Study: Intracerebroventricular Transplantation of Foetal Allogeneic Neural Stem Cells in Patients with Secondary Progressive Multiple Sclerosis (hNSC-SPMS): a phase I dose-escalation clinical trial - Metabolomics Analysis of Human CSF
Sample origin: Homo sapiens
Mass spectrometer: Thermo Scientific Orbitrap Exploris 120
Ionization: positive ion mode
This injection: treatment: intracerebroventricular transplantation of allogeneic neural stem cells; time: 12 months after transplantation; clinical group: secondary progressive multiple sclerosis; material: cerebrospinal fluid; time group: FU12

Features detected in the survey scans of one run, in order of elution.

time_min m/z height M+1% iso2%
2.40 906.8262 4.3e4 - -
2.40 833.6513 4.1e4 76 -
2.41 540.8897 1.4e5 - -
2.41 445.2563 8.5e4 - -
2.41 168.0550 8.0e4 - -
2.41 393.1056 6.7e4 - -
2.41 242.5325 6.3e4 - -
2.41 179.0927 5.6e4 - -
2.41 624.8478 5.2e4 - -
2.41 169.0522 4.9e4 - -
2.41 463.2644 4.3e5 26 -
2.41 599.2396 1.5e5 - -
2.41 608.8773 1.2e5 - -
2.41 209.1536 9.3e4 - -
2.41 770.8515 9.1e4 - -
2.41 322.2717 7.5e4 - -
2.41 75.0998 5.1e4 - -
2.41 300.2897 4.3e4 - -
2.42 383.2042 5.1e5 20 -
2.42 407.1017 4.9e5 - -
2.42 373.2949 4.3e5 20 -
2.42 390.3216 3.9e5 24 -
2.42 124.0871 2.7e5 - -
2.42 83.0605 2.1e5 - -
2.42 745.1543 7.4e4 - -
2.42 163.0978 7.1e4 - -
2.42 361.2222 6.4e4 - -
2.42 762.1810 6.0e4 - -
2.42 746.1551 5.8e4 57 -
2.42 299.2580 4.0e4 - -
2.42 555.0795 5.7e5 32 15
2.42 931.2037 4.2e5 93 77
2.42 239.0950 3.9e5 - -
2.42 509.0740 2.0e5 43 28
2.42 221.0844 1.8e5 - -
2.42 367.2455 1.6e5 - -
2.42 240.1661 1.2e5 - -
2.42 913.1984 7.4e4 87 -
2.42 577.0612 6.9e4 - -
2.42 835.1235 5.7e4 59 -
2.42 240.0944 4.3e4 - -
2.43 478.3219 7.2e5 36 7
2.43 628.1952 3.2e5 48 36
2.43 926.2480 1.6e5 76 63
2.43 776.2325 8.7e4 - -
2.43 593.1581 7.7e4 48 31
2.43 507.0664 4.8e4 - -
2.43 558.1348 5.2e5 - -
2.43 631.0778 4.8e5 42 26
2.43 567.0613 3.9e5 42 -
2.43 585.0722 3.2e5 41 28
2.43 653.0597 2.1e5 44 -
2.43 560.1314 2.1e5 - -
2.43 339.0436 1.0e5 - -
2.43 789.0346 5.4e4 - -
2.43 632.1537 5.0e5 - -
2.43 583.0927 2.3e5 - -
2.43 597.1167 1.2e5 - -
2.43 584.1864 1.1e5 - -
2.43 912.1979 8.7e4 - -
2.43 391.0912 7.3e4 - -
2.43 585.0898 7.0e4 - -
2.44 282.2792 1.2e5 - -
2.44 160.1120 9.2e4 - -
2.44 768.1200 5.6e4 67 -
2.44 697.0751 5.3e4 - -
2.44 676.8646 4.9e4 - -
2.44 239.6644 3.6e5 9 -
2.44 547.0588 2.0e5 - -
2.44 773.0736 1.0e5 55 62
2.44 795.2043 9.7e4 51 51
2.44 69.0446 8.7e4 - -
2.44 599.2398 8.3e4 - -
2.44 549.0561 5.7e4 - -
2.45 279.1591 4.5e5 - -
2.45 149.0233 1.7e5 - -
2.46 83.0605 3.1e5 - -
2.46 565.1049 2.7e5 - -
2.46 401.2873 3.6e5 - -
2.46 281.0513 2.2e5 - -
2.46 370.5568 1.3e5 - -
2.46 301.0588 6.2e4 - -
2.47 357.2612 5.1e5 - -
2.47 313.2350 4.4e5 - -
2.47 733.1481 2.1e5 - -
2.47 846.1429 1.6e5 - -
2.47 677.1221 2.1e5 - -
2.47 689.1852 1.8e5 - -
2.47 225.0428 1.2e5 - -
2.47 341.0179 1.1e5 - -
2.48 299.0617 6.8e5 - -
2.48 692.1452 4.5e5 57 78
2.48 308.0256 3.9e5 - -
2.48 298.0818 3.6e5 - -
2.48 691.1404 3.5e5 - -
2.48 447.0998 3.4e5 - -
2.48 322.0776 2.5e5 - -
2.48 740.1063 2.3e5 58 -
2.48 316.0924 1.2e5 - -
2.48 780.1515 1.1e5 - -
2.48 248.0589 7.4e5 - -
2.48 843.1438 6.9e5 54 47
2.48 725.1416 4.4e5 50 46
2.48 382.0445 4.0e5 - -
2.48 359.0285 3.7e5 - -
2.48 670.1562 2.9e5 - -
2.48 765.1283 2.7e5 - -
2.48 655.1422 2.4e5 - -
2.48 373.0805 1.4e5 - -
2.49 224.0632 7.4e5 - -
2.49 315.0930 6.9e5 - -
2.49 80.0370 2.6e5 - -
2.49 739.1065 2.5e5 - -
2.49 716.2288 2.4e5 - -
2.49 767.1252 8.6e4 - -
2.49 724.1439 5.8e5 - -
2.49 911.1316 1.5e5 - -
2.49 88.1122 1.2e5 - -
2.50 170.0964 1.0e5 - -
2.50 779.1545 2.9e5 - -
2.50 734.2420 2.3e5 42 -
2.51 390.1116 1.1e5 - -
2.51 110.5215 9.2e4 - -
2.51 75.0998 7.2e4 - -
2.51 717.2289 6.7e4 - -
2.51 69.0447 2.0e5 - -
2.51 261.1309 1.2e5 - -
2.51 103.9556 1.1e5 - -
2.51 105.0425 7.9e4 - -
2.52 174.1277 1.7e5 - -
2.52 283.2244 8.9e4 - -
2.52 547.0593 7.1e4 - -
2.52 711.1289 2.2e5 - -
2.52 712.1304 1.7e5 74 -
2.52 87.0918 8.4e4 - -
2.52 845.1133 7.9e4 - -
2.52 842.1561 4.5e4 - -
2.52 154.9902 1.7e5 - -
2.52 501.1077 7.1e4 - -
2.52 337.0750 5.9e4 - -
2.52 929.2252 5.4e4 - -
2.52 847.1117 4.9e4 - -
2.53 80.0495 5.9e5 - -
2.53 790.2485 1.3e5 62 45
2.53 471.0607 1.2e5 - -
2.53 171.1491 6.9e4 - -
2.53 744.8524 6.4e4 - -
2.53 422.8821 6.1e4 - -
2.53 930.2254 5.2e4 - -
2.53 703.8673 5.1e4 - -
2.53 248.1699 4.6e4 - -
2.53 555.1763 3.9e4 - -
2.53 841.1560 3.9e4 - -
2.53 121.9663 2.3e5 - -
2.53 795.2040 2.1e5 66 57
2.53 449.0787 1.5e5 - -
2.53 560.1316 1.3e5 - -
2.53 112.0181 7.8e4 - -
2.53 496.3400 5.8e4 - -
2.53 304.8943 5.8e4 - -
2.53 101.1075 5.6e4 - -
2.53 490.8695 5.0e4 - -
2.53 595.3822 4.6e4 - -
2.53 558.8573 4.2e4 - -
2.54 103.9555 1.4e5 - -
2.54 906.8259 7.7e4 - -
2.54 295.9423 4.4e4 - -
2.54 80.9479 4.3e4 - -
2.54 621.0778 9.3e4 53 36
2.54 551.3556 9.2e4 - -
2.54 141.1023 5.9e4 - -
2.54 284.9102 4.2e4 - -
2.55 600.3773 4.5e4 - -
2.55 561.1109 6.1e5 39 25
2.55 623.0572 5.8e5 42 -
2.55 303.2530 3.8e5 - -
2.55 285.2424 3.4e5 - -
2.55 628.1952 2.3e5 44 34
2.55 593.1580 1.6e5 56 34
2.55 507.3294 1.2e5 31 -
2.55 776.2324 9.6e4 63 61
2.55 651.1254 9.4e4 45 59
2.55 860.1845 8.8e4 43 -
2.55 853.2310 8.1e4 86 37
2.55 578.8658 6.4e4 - -
2.55 912.1978 6.1e4 89 55
2.55 917.1529 5.8e4 80 58
2.55 575.8862 5.3e4 - -
2.55 556.1555 4.6e4 - -
2.55 521.1184 4.2e4 - -
2.56 618.1017 4.6e5 47 36
2.56 419.2769 3.3e5 23 -
2.56 691.0446 3.3e5 54 31
2.56 857.1862 2.8e5 - -
2.56 395.2768 2.8e5 - -
2.56 463.3032 2.2e5 26 -
2.56 713.0267 1.6e5 52 -
2.56 635.1482 1.5e5 39 -
2.56 852.2306 8.5e4 - -
2.56 781.0139 6.7e4 - -
2.56 404.2360 6.6e4 - -
2.56 331.2843 6.2e4 - -
2.56 701.1382 5.5e4 - -
2.56 635.1300 4.6e4 - -
2.56 329.1595 4.5e4 - -
2.56 927.2499 4.3e4 72 -
2.56 633.1506 5.1e5 - -
2.56 375.2506 2.2e5 24 -
2.56 493.0426 1.2e5 - -
2.56 784.1875 6.7e4 31 -
2.56 373.2947 5.2e4 - -
2.56 926.2480 4.5e4 - -
2.56 89.5068 2.3e5 - -
2.56 431.0680 2.0e5 28 24
2.56 539.0481 2.0e5 - -
2.56 637.1093 1.9e5 46 28
2.56 363.2506 1.5e5 - -
2.56 612.2003 1.1e5 - -
2.56 632.1537 7.8e4 - -
2.56 783.1663 6.7e4 - -
2.56 523.1827 6.6e4 - -
2.58 645.0934 2.8e5 - -
2.58 415.3033 2.6e5 - -
2.58 443.2403 2.4e5 - -
2.58 712.1288 1.9e5 - -
2.58 534.3379 1.7e5 - -
2.58 121.4030 1.5e5 - -
2.58 484.1509 5.5e5 - -
2.58 543.0723 5.3e5 41 54
2.58 508.1890 4.1e5 - -
2.58 270.9777 3.4e5 - -
2.58 517.0504 3.2e5 - -
2.58 770.8514 3.0e5 - -
2.58 242.0738 1.9e5 - -
2.58 147.0644 1.8e5 - -
2.58 249.0585 1.7e5 - -
2.58 243.0712 1.7e5 - -
2.58 147.0663 1.5e5 - -
2.59 168.0550 5.7e5 - -
2.59 713.1070 3.5e5 62 48
2.59 264.0902 3.4e5 - -
2.59 301.0586 3.4e5 - -
2.59 300.0611 3.3e5 - -
2.59 150.0444 3.1e5 - -
2.59 73.0466 3.0e5 - -
2.59 174.0401 2.8e5 - -
2.59 621.0883 2.7e5 - -
2.59 509.1891 2.4e5 - -
2.59 469.0833 1.9e5 - -
2.59 191.0710 1.9e5 - -
2.59 505.1515 1.9e5 - -
2.59 207.0332 1.8e5 - -
2.59 359.0283 1.6e5 - -
2.59 69.0447 1.5e5 - -
2.59 207.0866 1.2e5 - -
2.59 241.0743 7.0e5 - -
2.59 322.0778 6.9e5 27 -
2.59 702.8638 6.2e5 - -
2.59 177.0397 3.4e5 - -
2.59 488.8725 2.5e5 - -
2.59 556.8597 1.8e5 - -
2.59 338.1091 1.7e5 - -
2.59 510.1853 1.6e5 - -
2.59 207.0299 1.2e5 - -
2.59 217.1047 1.2e5 - -
2.60 624.8475 1.1e5 - -
2.60 88.0758 7.5e4 - -
2.60 140.0682 2.3e5 - -
2.61 437.1936 4.9e5 33 -
2.61 931.2043 4.1e5 - -
2.61 932.2050 3.9e5 73 -
2.61 303.2530 3.7e5 - -
2.61 632.1538 2.8e5 - -
2.61 80.0369 1.9e5 - -
2.61 465.8202 1.5e5 - -
2.61 635.1492 1.0e5 - -
2.61 67.0416 9.2e4 - -
2.61 778.2312 8.4e4 - -
2.61 395.2769 8.1e4 - -
2.61 383.2041 7.9e4 - -
2.61 304.8945 5.8e4 - -
2.61 561.1109 6.3e5 40 23
2.61 283.2244 2.1e5 - -
2.61 425.3239 1.4e5 - -
2.61 776.2327 1.3e5 - -
2.61 617.1556 1.1e5 53 -
2.61 184.9855 6.7e4 - -
2.61 83.0605 7.0e5 - -
2.61 270.2792 5.2e5 - -
2.61 446.2850 3.6e5 54 -
2.61 87.0918 2.9e5 - -
2.61 443.8075 1.8e5 - -
2.61 612.2005 1.6e5 47 31
2.61 744.8522 9.8e4 - -
2.61 82.0481 7.5e4 - -
2.61 105.9537 7.4e4 - -
2.61 125.0711 7.1e4 - -
2.61 82.0526 4.9e4 - -
2.61 109.0225 4.6e4 - -
2.61 836.1997 4.2e4 - -
2.62 781.1882 4.7e5 73 58
2.62 545.0796 4.4e5 40 23
2.62 649.4503 2.3e5 - -
2.62 123.9645 1.6e5 - -
2.62 693.4765 1.4e5 - -
2.62 540.1243 1.0e5 43 -
2.62 723.1432 9.2e4 - -
2.62 688.5212 7.9e4 - -
2.62 712.1659 7.1e4 - -
2.62 668.1772 5.8e4 - -
2.62 873.1601 5.6e4 75 -
2.62 229.1410 4.7e4 - -
2.62 609.8807 4.0e4 - -
2.62 679.4185 4.1e5 37 -
2.62 424.2720 3.4e5 47 -
2.62 103.9555 1.4e5 - -
2.62 421.7943 1.1e5 - -
2.62 644.4947 1.0e5 36 -
2.62 556.1558 9.2e4 - -
2.62 341.2665 6.4e4 - -
2.62 199.1693 5.5e4 - -
2.62 390.1117 4.1e4 - -
2.63 110.0202 6.3e5 - -
2.63 355.0700 5.4e5 - -
2.63 613.1479 3.9e5 51 -
2.63 121.9663 2.3e5 - -
2.63 130.1591 1.8e5 - -
2.63 447.1003 1.6e5 30 20
2.63 521.1183 1.3e5 - -
2.63 706.1727 1.1e5 - -
2.63 105.0425 8.8e4 - -
2.63 572.1502 7.6e4 - -
2.63 225.0429 6.8e4 - -
2.63 150.1277 6.0e4 - -
2.63 110.5218 5.9e4 - -
2.63 112.1123 4.7e4 - -
2.63 711.1282 6.0e5 55 45
2.63 113.0711 5.7e5 - -
2.63 124.0870 4.8e5 - -
2.63 852.2307 3.1e5 76 59
2.63 87.0918 2.6e5 - -
2.63 657.1115 1.9e5 58 -
2.63 373.0806 1.7e5 23 -
2.63 357.0669 1.1e5 - -
2.63 781.5290 9.6e4 - -
2.63 650.4540 7.9e4 - -
2.63 629.0988 7.9e4 - -
2.63 879.1679 4.7e4 86 61
2.63 523.1153 4.3e4 - -
2.64 154.9902 9.6e4 - -
2.64 402.2587 7.6e4 - -
2.64 645.0935 6.9e4 - -
2.64 776.5738 4.4e4 - -
2.64 605.4240 4.4e5 30 -
2.64 423.3083 2.1e5 - -
2.64 600.4684 1.8e5 33 -
2.64 577.1057 9.3e4 - -
2.64 599.0876 5.7e4 - -
2.64 523.0975 5.5e4 - -
2.64 667.0757 4.5e4 - -
2.64 579.1047 4.5e4 - -
2.65 700.3144 6.5e5 34 8
2.65 727.2753 6.4e5 39 8
2.65 637.1095 4.6e5 58 29
2.65 713.1073 4.2e5 53 43
2.65 98.5122 2.5e5 - -
2.65 737.5026 1.9e5 - -
2.65 632.1537 1.6e5 - -
2.65 795.2626 1.5e5 43 -
2.65 89.5068 1.4e5 - -
2.65 682.3638 1.4e5 - -
2.65 863.2505 1.2e5 41 -
2.65 931.2362 7.2e4 - -
2.65 732.5474 6.6e4 - -
2.65 556.4420 3.2e5 31 -
2.65 519.3779 4.4e4 - -
2.65 512.4159 4.7e5 30 -
2.65 783.1672 2.7e5 65 48
2.65 693.4763 1.8e5 40 -
2.65 656.2267 7.3e4 58 34
2.65 611.1684 7.1e4 59 -
2.65 778.2119 5.8e4 - -
2.66 403.2327 5.0e5 26 -
2.66 613.1480 4.3e5 49 30
2.66 87.0918 4.1e5 - -
2.66 649.1244 2.2e5 55 43
2.66 101.0711 1.6e5 - -
2.66 389.1119 1.5e5 - -
2.66 688.5211 1.1e5 - -
2.66 593.1581 9.6e4 41 -
2.66 701.1383 6.6e4 - -
2.66 100.0759 5.7e4 - -
2.66 166.0975 5.4e4 - -
2.66 127.0867 4.7e4 - -
2.66 655.1324 4.3e4 - -
2.66 563.4041 4.0e4 - -
2.66 468.3897 4.4e5 27 -
2.66 657.1120 3.4e5 62 35
2.66 651.1040 2.7e5 56 35
2.66 658.2060 1.6e5 65 32
